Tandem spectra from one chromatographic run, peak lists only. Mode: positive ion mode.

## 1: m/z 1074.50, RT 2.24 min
1062.546 100
979.616 84
800.452 76
834.531 67
780.484 64
219.023 60
203.051 55
1071.962 50
1069.328 50
1054.510 50
988.573 48
984.599 48
954.365 47
150.977 47
949.833 47
946.337 47
906.511 46
900.508 46

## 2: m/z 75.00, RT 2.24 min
60.043 100
59.055 64
61.040 16
53.002 6
70.063 6
72.080 6
57.056 5
56.049 4
55.053 4
65.039 4
58.064 3
69.043 3
53.038 2

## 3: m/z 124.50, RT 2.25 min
118.086 100
58.065 80
84.045 43
56.050 38
70.065 37
72.081 28
84.081 24
59.072 23
114.065 19
61.011 17
60.045 16
119.088 12
104.052 11
65.039 10
80.948 9
91.055 9
116.070 9
102.055 8

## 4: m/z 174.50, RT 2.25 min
162.114 100
157.098 85
70.065 72
135.005 52
85.028 26
61.011 25
118.086 25
80.948 23
56.050 20
133.033 19
100.076 19
149.021 17
84.080 17
158.100 16
103.040 16
59.061 15
84.045 14
110.072 13

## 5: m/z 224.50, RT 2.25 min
135.003 100
203.054 65
205.158 33
149.021 13
220.181 13
203.142 11
157.099 10
204.133 9
100.077 9
219.176 8
150.976 7
191.044 7
144.101 7
164.918 7
204.057 7
206.162 6
80.949 6
217.120 6

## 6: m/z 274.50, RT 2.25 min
149.023 100
135.002 50
80.946 17
164.921 15
150.977 15
150.026 14
203.052 11
205.086 8
194.020 7
267.058 7
162.050 6
258.112 5
82.943 5
221.016 5
174.016 4
96.920 4
121.027 4
180.895 4

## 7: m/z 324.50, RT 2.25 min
135.002 100
194.021 24
203.050 21
150.976 15
164.918 14
191.041 9
162.050 7
80.948 7
247.016 5
301.144 4
197.928 4
174.013 4
136.005 4
304.972 4
209.994 4
204.056 3
302.130 3
200.038 3

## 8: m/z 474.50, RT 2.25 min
135.002 100
359.028 66
445.114 47
341.015 41
429.088 38
304.973 27
342.015 22
446.119 22
207.029 21
194.020 21
150.976 19
430.093 18
447.120 16
362.926 16
221.082 15
315.003 15
164.919 14
369.121 14

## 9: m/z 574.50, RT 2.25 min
359.028 100
135.003 76
304.978 52
150.977 32
315.002 31
194.023 23
320.949 21
306.975 20
247.018 17
203.051 15
470.816 15
364.931 15
416.993 14
308.878 14
362.930 14
209.994 13
450.663 13
360.036 13

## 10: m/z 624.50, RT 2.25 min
610.184 100
359.029 81
355.070 75
611.185 68
135.000 65
304.973 49
612.178 41
150.975 30
194.022 26
357.069 20
375.008 20
221.081 18
356.068 17
306.969 17
247.012 16
209.995 16
203.055 15
342.046 15

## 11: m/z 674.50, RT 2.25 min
359.029 100
135.002 67
378.905 44
150.975 40
304.971 39
320.944 29
560.923 29
540.790 27
652.701 26
650.823 26
656.734 25
194.019 25
586.969 24
306.969 24
658.831 24
203.053 24
654.714 22
360.029 22

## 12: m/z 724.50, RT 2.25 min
359.030 100
712.688 58
304.973 53
708.783 34
362.933 33
532.911 32
702.880 31
135.001 31
203.053 30
416.991 29
720.849 27
592.854 26
713.931 25
364.929 25
591.940 25
502.726 25
320.951 25
648.971 24

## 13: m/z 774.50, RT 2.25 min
359.032 100
606.572 61
758.227 57
490.656 56
768.731 53
612.594 39
668.540 39
666.544 39
604.575 38
762.839 38
566.582 37
765.684 36
758.929 36
304.978 36
759.216 35
548.604 35
738.471 35
753.045 32

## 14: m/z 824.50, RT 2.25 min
359.033 100
813.858 94
814.397 91
780.435 75
784.456 69
816.384 63
812.384 61
814.880 59
702.485 58
758.428 58
819.775 57
822.792 57
762.817 53
698.474 53
806.469 49
802.429 49
818.903 48
754.438 48

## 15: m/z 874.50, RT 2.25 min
852.755 100
359.032 82
780.450 80
855.557 78
868.436 73
782.439 64
794.407 53
784.463 53
866.445 51
858.620 50
855.749 50
752.462 47
579.538 46
872.584 45
682.516 45
858.765 44
864.498 42
851.773 42

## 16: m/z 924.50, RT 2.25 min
922.478 100
796.416 86
800.395 80
906.242 78
906.728 78
818.356 74
917.546 71
922.752 71
920.489 71
897.671 70
708.776 69
798.424 67
914.770 64
908.681 64
869.871 62
782.430 59
917.792 57
910.531 57

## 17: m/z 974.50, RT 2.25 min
962.569 100
798.418 96
796.430 96
953.550 90
780.432 72
959.552 68
680.510 67
782.441 67
812.384 63
970.640 63
965.760 60
958.316 60
967.560 51
778.451 51
941.721 50
814.384 50
904.615 49
869.588 48

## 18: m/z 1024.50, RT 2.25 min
1010.675 100
814.367 97
796.425 93
834.493 88
800.413 86
798.424 79
780.469 78
816.385 77
1010.612 77
782.435 75
812.390 69
1000.676 69
784.441 55
836.690 53
902.535 51
888.573 50
922.496 44
1016.281 43

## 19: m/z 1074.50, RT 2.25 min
1055.306 100
1070.446 82
1063.747 82
906.664 76
794.444 75
1057.355 64
1036.223 54
1066.693 46
1063.551 41
818.384 40
796.419 39
1069.894 37
1070.689 37
1068.832 37
1068.174 37
1065.932 37
1064.512 37
1063.363 36

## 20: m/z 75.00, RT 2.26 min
60.045 100
59.058 53
61.041 20
53.002 7
56.051 6
55.055 6
72.082 5
69.045 4
57.057 4
58.064 4
53.039 3
73.067 3
59.858 3
70.067 3
51.024 3
72.047 3
55.019 2

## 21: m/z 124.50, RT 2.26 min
118.086 100
58.065 77
84.043 49
70.064 43
56.049 39
59.072 30
72.080 29
61.010 25
84.079 24
114.064 22
60.043 17
104.052 15
55.054 13
71.057 10
116.070 10
65.037 10
77.037 8
119.088 8

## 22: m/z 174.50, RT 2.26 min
70.064 100
162.111 100
157.096 83
135.001 66
118.085 38
80.946 31
56.048 30
103.037 26
84.078 24
100.074 24
85.026 23
133.032 19
116.069 19
61.010 18
59.059 18
130.084 18
158.103 17
58.063 16

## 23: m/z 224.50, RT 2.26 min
135.001 100
203.051 52
205.158 26
149.022 14
203.141 10
220.181 10
80.946 10
100.074 9
144.101 8
145.100 8
70.064 7
177.124 7
219.173 6
69.069 6
164.918 6
93.069 6
159.063 6
157.097 6

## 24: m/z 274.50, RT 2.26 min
149.023 100
135.002 54
150.977 14
80.948 11
164.920 10
203.052 10
150.026 9
194.021 9
162.048 9
267.059 6
205.086 6
258.110 6
82.944 4
104.107 4
221.019 4
154.969 4
174.014 4
121.027 3

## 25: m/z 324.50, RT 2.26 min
135.003 100
203.054 20
194.023 16
150.978 16
164.921 15
80.947 9
191.043 8
315.009 6
162.052 5
96.921 5
304.978 5
306.982 4
301.140 4
247.016 4
136.005 4
289.045 3
196.865 3
260.948 3

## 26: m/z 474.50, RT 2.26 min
135.003 100
359.031 82
341.018 66
445.117 54
194.022 32
304.972 29
429.088 27
446.119 23
342.019 23
221.082 22
462.150 18
150.976 18
369.121 17
247.019 17
315.003 17
147.067 16
207.033 16
306.971 15

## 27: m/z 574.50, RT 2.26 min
359.029 100
135.001 74
304.972 39
150.975 32
203.051 17
315.002 17
247.017 14
362.929 14
194.021 13
364.931 12
374.996 12
416.985 12
432.972 12
256.820 12
320.945 11
360.037 11
378.918 10
559.909 10

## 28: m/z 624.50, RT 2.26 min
610.177 100
359.027 68
611.178 57
135.001 49
355.071 45
612.182 26
304.972 21
150.975 19
613.181 18
418.053 18
364.925 16
416.979 16
357.063 15
194.021 15
468.775 14
320.948 13
281.052 13
496.816 12

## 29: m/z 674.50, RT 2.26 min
359.027 100
135.002 65
304.977 54
150.978 40
315.006 38
194.022 34
219.025 32
334.895 29
654.798 28
429.094 27
322.943 26
580.799 25
566.815 23
256.823 23
650.829 22
592.867 22
496.827 22
565.858 22

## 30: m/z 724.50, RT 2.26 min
359.031 100
304.975 38
712.776 34
704.871 33
362.934 29
592.865 28
708.800 27
720.850 26
203.054 25
593.915 25
710.777 25
590.872 23
708.565 23
718.848 23
702.874 23
219.026 22
135.003 20
418.054 20

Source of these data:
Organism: Homo sapiens
Acquired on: TripleTOF 5600+
Study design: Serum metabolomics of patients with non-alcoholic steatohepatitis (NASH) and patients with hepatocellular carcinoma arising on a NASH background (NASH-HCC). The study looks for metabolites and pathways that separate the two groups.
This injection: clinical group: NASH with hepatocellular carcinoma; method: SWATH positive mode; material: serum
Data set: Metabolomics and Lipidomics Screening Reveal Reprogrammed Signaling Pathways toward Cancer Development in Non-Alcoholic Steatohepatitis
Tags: NASH, HCC, Cancer, Metabolomics
Accession: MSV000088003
